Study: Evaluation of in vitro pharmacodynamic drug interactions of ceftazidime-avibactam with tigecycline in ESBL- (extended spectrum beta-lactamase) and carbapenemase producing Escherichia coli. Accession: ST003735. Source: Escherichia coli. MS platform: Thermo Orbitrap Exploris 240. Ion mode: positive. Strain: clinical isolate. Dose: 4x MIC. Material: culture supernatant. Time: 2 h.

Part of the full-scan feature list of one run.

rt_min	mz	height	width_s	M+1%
16.79	147.113	3.0e6	15	-
16.81	86.096	5.8e6	5	-
16.81	118.086	5.6e6	7	-
16.81	72.081	3.6e6	13	-
16.81	84.081	7.0e5	10	-
16.86	118.086	5.6e6	6	-
16.87	100.076	1.1e6	104	-
16.93	413.225	1.7e6	7	20
16.93	683.824	9.1e5	19	-
16.95	86.096	6.1e6	6	-
16.95	72.081	4.0e6	8	-
16.95	104.071	2.2e6	15	-
16.99	285.169	2.1e6	8	5
16.99	266.161	1.4e6	9	19
16.99	684.325	7.2e5	15	20
16.99	322.127	6.4e5	8	19
17.01	156.077	3.5e6	10	6
17.01	84.081	7.0e5	12	-
17.02	150.058	3.7e6	30	-
17.02	147.113	3.0e6	7	-
17.02	306.153	1.5e6	9	19
17.02	74.060	1.1e6	58	-
17.02	567.335	1.1e6	6	26
17.07	284.162	6.0e5	9	-
17.09	369.199	7.2e5	6	15
17.13	86.096	6.1e6	8	-
17.16	118.086	6.0e6	6	-
17.16	70.065	4.1e6	20	-
17.16	90.055	4.1e6	28	-
17.16	72.081	3.8e6	10	-
17.16	147.113	2.9e6	61	-
17.16	132.065	1.6e6	50	-
17.21	491.787	1.0e6	15	15
17.24	86.096	5.8e6	8	-
17.24	84.081	6.7e5	7	-
17.30	118.086	5.6e6	6	-
17.30	130.086	1.3e6	8	-
17.30	84.081	6.7e5	6	-
17.32	104.070	2.0e6	11	-
17.36	404.250	1.8e6	8	18
17.38	86.096	5.4e6	4	-
17.38	156.077	8.2e5	27	-
17.41	118.086	5.7e6	12	-
17.41	104.071	2.0e6	4	-
17.46	130.086	1.2e6	6	-
17.47	72.081	3.6e6	11	-
17.47	104.071	1.8e6	6	-
17.49	438.271	3.4e6	12	21
17.49	376.255	1.1e6	26	20
17.50	120.081	1.1e6	8	-
17.50	219.639	1.0e6	15	25
17.55	130.086	1.1e6	7	-
17.58	90.055	3.9e6	16	-
17.58	72.081	3.2e6	11	-
17.59	104.070	1.9e6	7	-
17.64	118.086	5.2e6	9	-
17.64	150.058	3.4e6	8	-
17.64	104.070	1.9e6	13	-
17.72	303.214	6.3e5	22	-
17.73	118.086	5.0e6	21	-
17.73	76.039	6.8e5	32	-
17.86	70.065	3.5e6	12	-
17.86	76.039	8.3e5	20	-
17.87	72.081	3.1e6	20	-
17.87	74.060	9.3e5	16	-
17.89	90.055	4.1e6	15	-
17.89	150.058	3.5e6	17	-
17.89	104.071	1.7e6	6	-
17.92	130.086	9.3e5	5	-
17.92	133.032	6.7e5	95	-
17.96	117.074	1.3e6	4	3
18.00	130.086	9.3e5	6	-
18.01	132.065	1.3e6	14	-
18.04	86.096	4.8e6	10	-
18.04	118.086	4.7e6	4	-
18.04	74.060	8.7e5	5	-
18.06	118.086	4.3e6	5	-
18.07	104.071	1.7e6	7	-
18.07	130.086	9.5e5	41	-
18.10	118.086	4.7e6	4	-
18.10	86.096	4.6e6	4	-
18.10	90.055	4.0e6	10	-
18.10	150.058	3.4e6	6	-
18.15	74.060	8.9e5	18	-
18.16	86.096	4.6e6	9	-
18.16	76.039	8.9e5	17	-
18.18	118.086	4.3e6	6	-
18.18	72.081	3.0e6	6	-
18.24	72.081	2.7e6	5	-
18.24	74.060	7.5e5	6	-
18.26	90.055	4.2e6	6	-
18.27	104.070	1.6e6	10	-
18.29	118.086	4.3e6	7	-
18.30	150.058	3.3e6	12	-
18.30	132.065	1.4e6	14	-
18.33	86.096	4.5e6	6	-
18.38	118.086	4.6e6	11	-
18.38	86.096	4.2e6	6	-
18.38	147.113	1.3e6	11	-
18.41	90.055	4.0e6	15	-
18.41	120.065	3.0e6	6	-
18.43	86.096	4.5e6	4	-
18.46	104.070	1.5e6	17	-
18.49	74.060	7.7e5	8	-
18.55	120.065	3.0e6	15	-
18.55	72.081	2.5e6	9	-
18.55	106.050	6.2e5	11	-
18.57	147.113	1.3e6	6	-
18.57	76.039	9.9e5	10	-
18.60	189.123	7.0e5	10	-
18.61	86.096	4.1e6	4	-
18.64	90.055	4.0e6	9	-
18.67	72.081	2.6e6	13	-
18.67	147.113	1.2e6	8	-
18.67	106.050	6.1e5	8	-
18.69	86.096	4.3e6	6	-
18.69	118.086	4.1e6	4	-
18.70	70.065	3.2e6	4	-
18.70	117.074	1.3e6	5	-
18.72	76.039	9.9e5	8	-
18.75	150.058	3.4e6	16	-
18.75	74.060	8.8e5	45	-
18.77	118.086	4.5e6	19	-
18.80	90.055	4.0e6	15	-
18.80	104.070	1.5e6	6	-
18.81	130.086	7.2e5	17	-
18.83	120.065	2.7e6	6	-
18.87	86.096	4.0e6	15	-
18.90	72.081	2.4e6	11	-
18.92	104.070	1.5e6	5	-
18.93	117.074	1.4e6	6	3
18.95	90.055	3.6e6	6	-
18.98	104.070	1.5e6	9	-
19.00	90.055	3.7e6	3	-
19.01	76.039	1.0e6	12	-
19.07	150.058	3.3e6	10	-
19.07	130.086	7.3e5	30	-
19.09	76.039	1.1e6	14	-
19.10	120.065	3.0e6	18	-
19.12	90.055	3.8e6	12	-
19.13	86.096	3.9e6	18	-
19.15	118.086	4.0e6	7	-
19.19	106.050	6.8e5	36	-
19.21	72.081	2.5e6	18	-
19.23	147.113	1.1e6	11	-
19.30	104.070	1.4e6	13	-
19.32	150.058	3.2e6	9	-
19.32	76.039	1.2e6	5	-
19.33	118.086	4.1e6	14	-
19.33	72.081	2.5e6	5	-
19.33	147.113	1.0e6	22	-
19.33	60.044	8.5e5	4	-
19.35	132.065	2.0e6	25	-
19.38	120.065	2.8e6	8	-
19.38	76.039	1.0e6	4	-
19.43	86.096	3.8e6	7	-
19.44	90.055	3.8e6	18	-
19.46	120.065	3.0e6	16	-
19.46	106.050	6.7e5	17	-
19.47	90.055	3.8e6	7	-
19.50	72.081	2.4e6	10	-
19.52	86.096	3.7e6	13	-
19.52	117.074	1.4e6	6	-
19.52	104.070	1.4e6	6	-
19.53	132.102	8.2e6	6	6
19.53	76.039	1.1e6	9	-
19.53	60.044	8.8e5	6	-
19.59	104.070	1.4e6	5	-
19.61	118.086	3.8e6	16	-
19.61	90.055	3.7e6	5	-
19.61	150.058	3.4e6	13	-
19.67	147.113	9.4e5	9	-
19.69	86.096	3.7e6	5	-
19.69	90.055	3.6e6	5	-
19.70	72.081	2.4e6	5	-
19.72	120.065	2.9e6	10	-
19.72	106.050	6.3e5	6	-
19.73	60.044	9.8e5	14	-
19.73	133.032	6.7e5	26	-
19.76	86.096	3.8e6	7	-
19.76	150.058	3.3e6	6	-
19.76	104.070	1.4e6	5	-
19.81	86.096	3.6e6	6	-
19.83	74.060	8.4e5	10	-
19.86	60.044	9.3e5	9	-
19.86	106.050	6.6e5	7	-
19.87	86.096	3.7e6	6	-
19.89	132.065	2.1e6	24	-
19.90	90.055	3.8e6	9	-
19.90	150.058	3.5e6	6	-
19.90	76.039	1.0e6	17	-
19.95	90.055	3.5e6	3	-
19.96	117.074	1.5e6	12	-
